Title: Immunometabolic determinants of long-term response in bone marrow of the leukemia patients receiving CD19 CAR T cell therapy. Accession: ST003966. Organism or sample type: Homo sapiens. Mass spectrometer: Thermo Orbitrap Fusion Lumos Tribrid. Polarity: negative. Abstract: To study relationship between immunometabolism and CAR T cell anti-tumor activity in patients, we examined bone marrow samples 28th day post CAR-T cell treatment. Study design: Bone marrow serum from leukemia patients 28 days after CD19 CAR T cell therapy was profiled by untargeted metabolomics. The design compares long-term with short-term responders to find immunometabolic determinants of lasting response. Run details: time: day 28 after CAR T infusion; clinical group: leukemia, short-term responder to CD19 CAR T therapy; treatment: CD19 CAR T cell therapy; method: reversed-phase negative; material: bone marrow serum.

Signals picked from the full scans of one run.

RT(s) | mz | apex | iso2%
828 | 273.8272 | 2.0e5 | -
828 | 224.8270 | 1.9e5 | -
829 | 132.9002 | 2.5e5 | -
830 | 136.8917 | 1.3e6 | -
830 | 423.6784 | 6.2e5 | 38
830 | 135.8948 | 4.4e5 | -
830 | 311.8336 | 4.4e5 | -
830 | 246.8865 | 4.2e5 | -
830 | 161.9137 | 3.8e5 | -
830 | 113.9264 | 3.0e5 | -
830 | 441.6447 | 2.7e5 | 75
830 | 384.7662 | 2.5e5 | -
830 | 236.8172 | 2.2e5 | -
830 | 533.6319 | 2.1e5 | -
830 | 338.7611 | 1.1e6 | 13
830 | 487.6268 | 9.0e5 | 22
830 | 234.8200 | 6.0e5 | -
830 | 438.6867 | 5.1e5 | -
830 | 145.9237 | 4.5e5 | -
830 | 133.9236 | 3.3e5 | -
830 | 357.7820 | 3.1e5 | 46
830 | 200.8512 | 2.8e5 | -
830 | 399.7018 | 2.8e5 | -
830 | 312.8358 | 2.7e5 | -
830 | 439.6869 | 2.7e5 | -
830 | 383.7072 | 2.2e5 | -
830 | 318.8169 | 2.1e5 | -
830 | 254.8519 | 2.1e5 | -
830 | 215.8594 | 2.1e5 | -
830 | 588.5561 | 2.0e5 | -
830 | 222.8662 | 1.9e5 | -
831 | 416.7046 | 1.1e6 | 23
831 | 218.8525 | 9.9e5 | -
831 | 299.7765 | 8.2e5 | 9
831 | 361.7764 | 6.7e5 | -
831 | 314.7845 | 6.3e5 | -
831 | 257.8566 | 6.2e5 | -
831 | 324.7867 | 4.7e5 | 17
831 | 257.8466 | 3.8e5 | -
831 | 201.8590 | 3.5e5 | -
831 | 433.7066 | 3.5e5 | 22
831 | 396.7171 | 3.5e5 | 43
831 | 385.7065 | 3.4e5 | -
831 | 485.6321 | 3.0e5 | -
831 | 414.7098 | 2.5e5 | -
831 | 283.7814 | 2.5e5 | -
831 | 296.7920 | 2.4e5 | 90
831 | 516.6296 | 2.2e5 | -
831 | 587.5526 | 2.0e5 | -
831 | 504.6292 | 1.9e5 | -
831 | 224.8613 | 1.3e6 | -
831 | 101.9338 | 6.3e5 | -
831 | 212.9108 | 5.8e5 | -
831 | 259.8559 | 5.1e5 | -
831 | 173.8713 | 4.6e5 | -
831 | 285.7810 | 3.9e5 | -
831 | 333.7814 | 3.7e5 | -
831 | 225.8614 | 2.8e5 | -
831 | 455.6891 | 2.7e5 | -
831 | 355.7635 | 2.4e5 | -
831 | 184.9160 | 2.4e5 | -
831 | 142.9290 | 2.4e5 | -
832 | 450.7093 | 2.9e5 | -
832 | 198.8622 | 2.3e5 | -
832 | 235.8518 | 2.2e5 | -
834 | 378.7786 | 6.5e5 | -
834 | 329.8386 | 5.0e5 | -
834 | 446.7663 | 2.3e5 | -
835 | 156.9965 | 3.9e5 | -
836 | 213.9186 | 2.0e5 | -
837 | 173.9262 | 1.2e6 | -
838 | 114.9517 | 4.7e5 | -
838 | 498.7842 | 2.4e5 | -
839 | 350.8584 | 2.2e5 | -
839 | 307.8562 | 9.6e5 | 16
840 | 154.9743 | 5.2e5 | -
841 | 135.9021 | 5.3e5 | -
842 | 356.8306 | 2.8e5 | -
842 | 365.8845 | 2.3e5 | -
843 | 114.9342 | 7.7e5 | -
843 | 239.9031 | 1.2e6 | -
843 | 114.9517 | 5.2e5 | -
843 | 420.8415 | 4.0e5 | -
844 | 180.9735 | 1.2e6 | -
844 | 285.9086 | 3.8e5 | -
844 | 227.8945 | 4.7e5 | -
849 | 206.9727 | 1.0e6 | -
849 | 163.9415 | 2.2e5 | -
854 | 178.9779 | 6.7e5 | -
854 | 230.9560 | 2.1e5 | -
855 | 197.9026 | 2.4e5 | -
855 | 215.8685 | 1.1e6 | -
855 | 315.8641 | 9.0e5 | 8
855 | 217.8656 | 6.5e5 | -
855 | 125.8732 | 4.3e5 | -
855 | 344.8668 | 3.2e5 | 28
855 | 414.0858 | 3.1e5 | 75
855 | 157.8631 | 3.1e5 | -
855 | 383.8515 | 3.0e5 | -
855 | 424.1146 | 2.0e5 | -
